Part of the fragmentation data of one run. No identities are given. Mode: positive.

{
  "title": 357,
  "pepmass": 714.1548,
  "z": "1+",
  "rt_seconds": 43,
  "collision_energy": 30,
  "mass": [60.8964, 61.2328, 69.1819, 69.7080, 69.8722, 71.2497, 80.6272, 81.9489, 93.1528, 164.7181, 185.0010, 223.4024, 246.3875],
  "rel": [862, 833, 996, 831, 840, 887, 835, 870, 880, 941, 943, 886, 999]
}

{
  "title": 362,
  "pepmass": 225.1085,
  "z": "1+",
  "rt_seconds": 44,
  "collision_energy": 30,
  "mass": [68.9681, 101.0091, 110.8592, 119.0195, 124.0248, 137.0298, 142.0352, 155.0571, 160.0458, 161.0406, 161.0665, 179.0764, 222.0036],
  "rel": [49, 117, 47, 702, 93, 213, 999, 50, 326, 50, 474, 290, 53]
}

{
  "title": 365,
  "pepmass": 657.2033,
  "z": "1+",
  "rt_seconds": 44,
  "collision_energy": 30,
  "mass": [94.9591, 202.1895, 215.1573, 557.1631, 616.1783, 655.3453],
  "rel": [54, 51, 62, 435, 999, 63]
}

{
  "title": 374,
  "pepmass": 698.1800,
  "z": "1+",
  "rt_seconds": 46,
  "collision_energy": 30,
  "mass": [59.0174, 350.0615, 499.6802, 508.7079],
  "rel": [818, 843, 999, 936]
}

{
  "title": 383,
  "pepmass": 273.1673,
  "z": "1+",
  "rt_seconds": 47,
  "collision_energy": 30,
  "mass": [107.0460, 120.9378, 169.1172, 241.8781, 273.1671],
  "rel": [85, 105, 93, 101, 999]
}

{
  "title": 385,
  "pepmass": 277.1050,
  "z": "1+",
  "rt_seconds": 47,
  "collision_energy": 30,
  "mass": [52.0451, 56.9010, 71.0318, 130.0868],
  "rel": [528, 481, 499, 999]
}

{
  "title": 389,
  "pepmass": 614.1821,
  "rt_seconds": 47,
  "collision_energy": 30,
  "mass": [90.0162, 131.9700, 182.0958, 237.1698, 314.1224, 392.7051, 555.1657, 585.0409, 614.1787],
  "rel": [274, 356, 339, 368, 413, 370, 542, 361, 999]
}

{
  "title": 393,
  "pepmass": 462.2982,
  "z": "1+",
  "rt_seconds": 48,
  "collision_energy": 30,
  "mass": [62.9856, 109.9156, 130.8512, 145.9231, 281.0693, 290.2840, 332.1604, 451.7211, 462.2954],
  "rel": [302, 290, 316, 360, 348, 999, 457, 388, 356]
}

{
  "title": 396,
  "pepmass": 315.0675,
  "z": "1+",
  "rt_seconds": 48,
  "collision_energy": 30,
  "mass": [68.0665, 72.9021, 75.8962, 91.0571, 162.0170, 186.2198, 211.9635, 287.8471, 315.0691],
  "rel": [253, 251, 266, 254, 289, 324, 334, 334, 999]
}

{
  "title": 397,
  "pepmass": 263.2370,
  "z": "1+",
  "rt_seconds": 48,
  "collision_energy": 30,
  "mass": [57.0196, 92.0897, 119.0191, 119.1505, 161.0657, 179.0766, 263.2382],
  "rel": [193, 284, 907, 291, 999, 360, 278]
}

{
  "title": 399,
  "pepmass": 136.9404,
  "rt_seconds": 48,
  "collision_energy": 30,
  "mass": [117.1045],
  "rel": [999]
}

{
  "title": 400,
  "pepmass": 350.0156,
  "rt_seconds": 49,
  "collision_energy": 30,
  "mass": [70.7794, 91.5513, 92.1675, 129.6728, 190.0511],
  "rel": [207, 999, 273, 246, 610]
}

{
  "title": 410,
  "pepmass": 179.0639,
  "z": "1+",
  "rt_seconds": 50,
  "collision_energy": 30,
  "mass": [50.2959, 50.2987, 54.0117, 59.6703, 91.5551, 101.5271, 103.5647, 155.3354, 163.5353, 179.0638],
  "rel": [91, 102, 92, 84, 135, 120, 99, 113, 110, 999]
}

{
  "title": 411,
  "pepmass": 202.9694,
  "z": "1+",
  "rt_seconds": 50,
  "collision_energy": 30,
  "mass": [63.9183, 73.9527, 102.0924, 119.0186, 137.0293],
  "rel": [650, 867, 963, 949, 999]
}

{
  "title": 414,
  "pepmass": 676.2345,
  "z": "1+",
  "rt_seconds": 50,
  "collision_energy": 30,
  "mass": [557.1630, 616.1779],
  "rel": [331, 999]
}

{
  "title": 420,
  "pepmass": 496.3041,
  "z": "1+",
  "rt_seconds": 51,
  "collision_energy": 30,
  "mass": [64.9332, 94.9840, 154.1073, 192.2048, 317.1535],
  "rel": [785, 802, 999, 882, 994]
}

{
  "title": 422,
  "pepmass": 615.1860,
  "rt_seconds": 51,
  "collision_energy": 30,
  "mass": [59.8873, 123.1109, 143.9608, 184.2390, 494.8091, 615.1837],
  "rel": [628, 711, 810, 767, 796, 999]
}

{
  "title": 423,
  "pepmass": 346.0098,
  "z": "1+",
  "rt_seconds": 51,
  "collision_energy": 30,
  "mass": [112.0998, 199.1591, 267.9177, 336.7304],
  "rel": [999, 814, 913, 979]
}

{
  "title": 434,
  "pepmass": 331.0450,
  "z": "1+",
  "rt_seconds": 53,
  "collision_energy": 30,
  "mass": [53.8938, 98.9851, 210.7657],
  "rel": [375, 999, 453]
}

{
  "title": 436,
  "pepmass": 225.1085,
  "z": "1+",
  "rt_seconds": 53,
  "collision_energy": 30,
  "mass": [61.9280, 64.0404, 101.0091, 102.1277, 119.0194, 124.0247, 137.0296, 142.0353, 151.9311, 160.0463, 161.0663, 179.0764],
  "rel": [43, 57, 207, 51, 919, 107, 239, 999, 47, 301, 346, 207]
}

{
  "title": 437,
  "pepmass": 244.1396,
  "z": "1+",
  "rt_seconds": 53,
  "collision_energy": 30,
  "mass": [101.0089, 119.0195, 132.0996, 137.0298, 142.0352, 160.0457, 161.0660, 179.0397, 179.0765, 204.1181],
  "rel": [182, 999, 64, 351, 654, 216, 938, 99, 636, 64]
}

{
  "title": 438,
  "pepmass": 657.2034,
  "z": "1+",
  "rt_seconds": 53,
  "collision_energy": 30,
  "mass": [55.0208, 59.0553, 65.9671, 102.0285, 298.3458, 462.7392, 557.1666, 616.1776],
  "rel": [41, 47, 40, 47, 53, 60, 388, 999]
}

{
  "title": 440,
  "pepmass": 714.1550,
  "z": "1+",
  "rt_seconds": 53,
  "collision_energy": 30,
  "mass": [63.9548, 217.0036, 332.3745, 391.7776],
  "rel": [712, 999, 857, 943]
}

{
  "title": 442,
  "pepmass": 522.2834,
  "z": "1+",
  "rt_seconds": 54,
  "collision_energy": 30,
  "mass": [50.8512, 52.2558, 91.5537, 92.9411, 194.4229, 310.5911],
  "rel": [285, 329, 999, 335, 406, 417]
}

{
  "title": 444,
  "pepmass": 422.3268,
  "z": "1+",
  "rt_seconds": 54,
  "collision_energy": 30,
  "mass": [85.0292, 101.8505, 149.1575, 216.8866, 422.3261],
  "rel": [999, 534, 500, 642, 834]
}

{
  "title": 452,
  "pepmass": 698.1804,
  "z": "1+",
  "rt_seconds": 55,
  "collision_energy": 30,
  "mass": [51.9773, 54.9786, 94.0854, 137.8883, 202.9772, 272.2596, 632.7728],
  "rel": [547, 561, 634, 578, 873, 963, 999]
}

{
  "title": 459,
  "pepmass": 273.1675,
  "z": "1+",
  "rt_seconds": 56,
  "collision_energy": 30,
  "mass": [50.7012, 54.2695, 62.4643, 65.1786, 91.5528, 125.7223, 153.1874, 273.1665],
  "rel": [107, 110, 92, 101, 136, 114, 116, 999]
}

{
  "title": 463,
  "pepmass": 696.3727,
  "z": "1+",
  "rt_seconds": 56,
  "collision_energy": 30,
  "mass": [51.3834, 64.9258, 75.6500, 82.1644, 91.5530, 102.9806, 109.3307, 117.7072, 159.7044, 388.3638],
  "rel": [176, 206, 230, 236, 999, 196, 264, 240, 285, 254]
}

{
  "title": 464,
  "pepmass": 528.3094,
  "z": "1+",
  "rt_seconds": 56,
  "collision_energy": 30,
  "mass": [57.3358, 59.0760, 83.2883, 83.8586, 123.5038, 146.8638, 177.1146],
  "rel": [758, 751, 819, 969, 999, 765, 809]
}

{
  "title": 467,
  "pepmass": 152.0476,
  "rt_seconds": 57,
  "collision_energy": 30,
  "mass": [58.0662, 59.0740, 152.0477],
  "rel": [131, 284, 999]
}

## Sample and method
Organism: Homo sapiens
Instrument: Thermo Q Exactive Orbitrap
This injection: clinical group: healthy control; material: whole blood; extract: methanol; method: reversed-phase C18, positive mode; chromatography: Reversed phase; Phenomenex Kinetex C18 (30 x 2.1mm,1.7um); disease state: Healthy control
Title: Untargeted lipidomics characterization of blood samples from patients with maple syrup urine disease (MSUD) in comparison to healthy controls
